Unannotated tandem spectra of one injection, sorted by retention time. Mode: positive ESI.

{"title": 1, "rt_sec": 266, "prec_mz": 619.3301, "ms2": [[186.104, 2], [203.053, 3], [210.158, 2], [239.151, 2], [255.228, 2], [337.232, 2], [347.094, 4], [457.271, 16], [475.983, 3], [619.323, 100]]}

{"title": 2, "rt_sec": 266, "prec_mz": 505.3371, "ms2": [[121.036, 13], [129.103, 13], [184.073, 12], [215.132, 11], [245.147, 12], [349.202, 12], [371.231, 11], [377.234, 14], [441.305, 13], [505.333, 100]]}

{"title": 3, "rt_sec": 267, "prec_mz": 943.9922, "ms2": [[121.099, 16], [125.055, 10], [135.047, 10], [175.110, 10], [213.134, 10], [253.135, 10], [275.153, 11], [291.087, 11], [381.223, 10], [943.992, 100]]}

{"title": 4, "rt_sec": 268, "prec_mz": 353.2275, "ms2": [[222.269, 4], [232.064, 13], [269.192, 20], [289.168, 13], [291.200, 18], [336.236, 6], [351.184, 18], [351.221, 23], [353.231, 100]]}

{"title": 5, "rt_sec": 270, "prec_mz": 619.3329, "ms2": [[133.085, 80], [175.102, 100], [177.114, 74], [197.116, 77], [275.191, 81], [279.135, 98], [330.179, 88], [355.181, 76], [427.160, 76], [463.268, 94]]}

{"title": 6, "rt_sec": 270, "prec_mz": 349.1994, "ms2": [[184.108, 78], [212.139, 71], [224.101, 71], [236.105, 72], [248.241, 72], [265.140, 91], [277.212, 61], [305.128, 100], [329.195, 91], [333.107, 88]]}

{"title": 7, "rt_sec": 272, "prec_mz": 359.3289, "ms2": [[120.099, 22], [125.098, 26], [135.118, 22], [158.095, 18], [160.095, 50], [233.087, 22], [240.234, 100], [241.236, 39], [357.222, 17], [357.257, 22]]}

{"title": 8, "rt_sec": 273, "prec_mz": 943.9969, "ms2": [[93.043, 15], [125.092, 15], [178.128, 12], [186.089, 13], [213.124, 13], [311.058, 12], [449.272, 13], [534.289, 18], [774.452, 12], [943.985, 100]]}

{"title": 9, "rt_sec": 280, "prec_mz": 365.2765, "ms2": [[126.059, 11], [160.119, 11], [221.107, 9], [240.229, 12], [262.211, 34], [307.268, 15], [308.267, 10], [349.212, 11], [363.173, 11], [365.271, 100]]}

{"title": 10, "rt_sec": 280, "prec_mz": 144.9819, "ms2": [[121.967, 81], [127.039, 29], [131.947, 12], [131.961, 13], [144.979, 100]]}

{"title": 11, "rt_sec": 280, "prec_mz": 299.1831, "ms2": [[83.048, 12], [155.177, 11], [205.057, 16], [209.187, 24], [239.232, 9], [240.228, 22], [254.253, 11], [257.247, 42], [282.198, 14], [299.184, 100]]}

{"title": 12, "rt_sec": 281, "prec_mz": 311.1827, "ms2": [[111.084, 14], [124.114, 18], [173.141, 12], [181.064, 11], [229.154, 11], [233.219, 12], [255.132, 12], [287.108, 13], [295.223, 12], [311.182, 100]]}

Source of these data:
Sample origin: Homo sapiens
Mass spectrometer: maXis
Preparation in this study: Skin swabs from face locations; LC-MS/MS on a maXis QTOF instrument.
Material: facial skin swab
Time: day 14, 0 hours after use
Treatment: Colgate facial cleanser
Data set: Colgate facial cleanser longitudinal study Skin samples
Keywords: Facial cleanser, skin, temporal
